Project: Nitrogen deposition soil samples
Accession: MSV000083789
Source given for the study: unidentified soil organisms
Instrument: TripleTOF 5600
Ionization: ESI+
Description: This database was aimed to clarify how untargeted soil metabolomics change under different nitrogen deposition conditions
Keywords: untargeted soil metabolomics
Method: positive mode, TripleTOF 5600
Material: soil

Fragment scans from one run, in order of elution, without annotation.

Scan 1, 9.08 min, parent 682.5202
337.272 9
365.369 4
381.381 14
382.371 5
382.392 21
510.492 9
629.462 8
629.505 13
637.481 6
646.631 100
646.680 6
647.467 13
664.546 11
664.640 37
665.495 3
665.522 3
682.516 10

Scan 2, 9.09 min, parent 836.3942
153.091 2
167.106 3
193.122 4
204.962 2
293.014 3
305.212 3
335.221 7
447.115 9
457.292 2
541.205 2
547.372 4
558.195 2
558.214 2
559.201 48
769.327 31
787.345 57
788.338 2
836.391 100

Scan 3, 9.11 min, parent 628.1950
73.048 9
147.065 4
207.034 10
223.065 26
265.024 4
266.999 26
281.051 30
297.078 6
341.021 23
355.070 100
371.103 64
429.089 17
445.117 12
593.449 5
608.340 4

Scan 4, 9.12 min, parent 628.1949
73.049 10
207.034 14
223.064 27
267.000 37
281.051 32
297.080 9
341.017 20
355.071 100
371.102 62
429.083 15
445.116 19
593.166 4
593.453 3

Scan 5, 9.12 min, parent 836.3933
193.120 4
247.171 4
287.196 3
293.016 8
335.226 5
447.111 9
557.208 6
558.208 6
559.199 63
725.365 3
768.329 8
769.297 3
769.330 28
787.297 7
787.330 33
787.365 17
801.538 8
836.388 100

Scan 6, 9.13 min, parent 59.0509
41.040 4
41.047 3
42.014 14
42.895 9
43.022 100
44.029 6
53.003 4
59.051 14

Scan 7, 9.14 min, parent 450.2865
91.050 6
105.071 13
107.050 41
119.087 15
121.068 16
133.066 100
135.084 22
145.065 8
147.082 57
163.073 13
165.087 12
181.090 59
183.100 6
223.127 9
223.141 12
433.238 13
433.269 9
433.372 17

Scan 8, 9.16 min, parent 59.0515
41.045 5
42.011 9
43.020 100
44.029 5
53.002 10
59.050 14

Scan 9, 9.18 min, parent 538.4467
80.051 100
123.080 13
149.130 11
223.083 17
263.108 5
281.212 20
339.295 11
538.446 41

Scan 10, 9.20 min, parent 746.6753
355.299 4
384.325 35
401.352 28
665.596 100
683.605 18
701.616 49
746.673 9

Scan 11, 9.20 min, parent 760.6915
355.301 4
384.324 40
401.350 39
665.594 100
683.599 16
683.625 8
701.610 60
760.682 8

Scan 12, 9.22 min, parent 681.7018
100.113 8
364.356 17
381.382 39
382.386 4
645.623 100
646.635 7
663.635 30

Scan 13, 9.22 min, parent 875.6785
195.036 12
364.356 5
381.383 20
645.626 99
663.632 38
681.649 100
726.607 3
726.638 6
857.616 8
875.668 42

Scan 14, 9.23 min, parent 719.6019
356.302 3
384.325 4
385.329 93
401.353 4
402.356 69
665.595 3
666.597 100
684.610 27
702.619 41
719.606 3

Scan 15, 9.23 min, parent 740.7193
364.360 8
381.384 26
645.627 100
663.645 34
681.601 5
681.647 72

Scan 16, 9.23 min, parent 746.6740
355.301 4
384.326 36
401.353 33
665.597 100
683.610 23
701.615 50
746.666 3

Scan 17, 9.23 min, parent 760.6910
355.301 5
367.304 3
384.326 37
401.352 34
665.596 100
683.602 25
701.617 44
760.693 7

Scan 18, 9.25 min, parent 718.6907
355.301 7
367.300 3
384.326 43
401.352 41
665.595 100
666.604 3
683.606 26
701.616 38

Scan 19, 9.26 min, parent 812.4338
223.137 5
321.211 4
405.150 16
437.174 19
495.213 7
517.242 5
535.251 7
549.265 13
677.321 4
681.652 6
695.347 5
713.342 22
731.364 5
745.343 8
745.378 22
759.611 4
763.369 59
812.429 100

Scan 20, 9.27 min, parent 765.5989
335.086 6
411.317 11
425.345 6
439.368 6
458.362 10
526.283 7
665.573 10
712.544 16
713.465 6
719.626 8
723.626 8
729.505 6
729.554 12
730.541 10
747.512 100
748.492 8
748.513 12
748.542 6

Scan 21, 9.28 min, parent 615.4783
284.295 100
285.300 4
306.274 4
332.292 22

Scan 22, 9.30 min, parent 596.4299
275.273 3
284.295 100
285.299 42
286.303 34
287.302 11
293.283 4
294.289 4
310.311 14
311.313 15
312.319 19
313.321 8

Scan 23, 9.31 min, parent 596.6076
276.276 6
277.281 4
284.296 32
285.298 100
286.301 88
287.302 29
293.284 4
294.286 7
295.293 5
310.312 12
311.314 33
312.318 44
313.319 16

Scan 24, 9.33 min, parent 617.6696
307.288 30
310.308 3
332.293 38
333.293 100
334.301 69
533.465 9
582.436 5
599.509 19
600.464 19

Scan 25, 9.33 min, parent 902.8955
284.295 35
293.283 6
310.310 100
593.592 41
619.609 27

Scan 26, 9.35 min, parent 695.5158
86.099 31
87.106 13
186.146 13
231.170 74
232.174 42
366.211 13
366.228 36
419.372 14
420.360 14
447.354 32
448.362 34
448.408 15
465.405 15
466.379 20
565.441 28
678.496 52
678.522 100
678.556 30

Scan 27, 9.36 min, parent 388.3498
57.072 4
71.088 7
83.051 12
94.066 52
101.060 35
111.045 32
129.055 66
147.061 9
259.191 6
266.998 24
304.238 10
304.268 100
346.308 82

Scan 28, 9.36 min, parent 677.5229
72.088 4
86.097 14
107.085 7
125.101 8
185.162 18
203.182 13
231.174 45
299.237 12
310.305 8
344.251 4
419.365 44
429.322 19
447.357 55
564.444 22
564.458 27
578.456 22
660.447 23
677.518 100

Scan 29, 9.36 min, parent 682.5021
100.113 3
310.312 5
364.359 5
365.363 7
381.386 19
382.388 23
646.633 100
664.640 24

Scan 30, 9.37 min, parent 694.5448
86.098 21
213.159 10
231.170 58
310.313 15
344.254 12
367.320 8
385.343 8
393.367 9
411.385 16
419.352 12
419.371 16
447.360 54
464.377 7
465.370 12
564.433 30
578.443 7
649.529 18
677.517 100
